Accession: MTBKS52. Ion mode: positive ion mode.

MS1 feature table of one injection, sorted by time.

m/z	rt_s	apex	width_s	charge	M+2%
565.722	233	6.6e1	2	-	-
592.619	233	3.8e1	3	-	-
1746.382	233	2.8e1	2	-	-
1132.309	233	1.6e1	2	-	-
1182.246	233	7.0e1	2	-	-
618.070	233	4.5e1	4	-	-
587.152	233	3.9e1	2	-	-
330.553	233	3.0e1	3	-	-
564.403	233	2.0e1	4	-	-
177.064	234	2.2e1	5	-	-
385.134	235	5.6e1	4	-	-
442.137	235	3.1e1	3	-	-
627.165	235	4.6e1	4	-	-
611.754	235	4.2e1	2	-	-
644.172	235	4.0e1	3	-	-
633.151	236	4.2e1	4	-	-
625.166	236	2.8e1	4	-	-
669.090	236	1.7e1	3	-	-
1000.141	237	5.6e1	4	-	-
1001.131	237	2.9e1	4	-	-
177.060	237	2.0e1	5	-	-
640.285	238	5.8e1	3	-	-
640.778	238	3.3e1	3	-	-
186.962	238	2.7e1	11	-	-
179.072	238	1.8e1	2	-	-
334.151	238	3.3e1	4	-	-
423.175	238	2.6e1	3	-	-
461.261	238	2.3e1	3	-	-
365.145	238	1.9e1	3	-	-
158.009	239	1.7e1	5	-	-
744.036	240	2.5e1	3	-	-
697.070	240	2.4e1	4	-	-
479.973	240	2.0e1	3	-	-
436.990	240	1.9e1	3	-	-
779.187	241	4.5e1	3	-	-
442.131	241	6.5e1	4	-	-
263.143	241	2.2e1	3	-	-
660.814	242	3.4e1	3	-	-
954.125	243	5.0e1	4	1	-
463.224	243	1.9e1	4	-	-
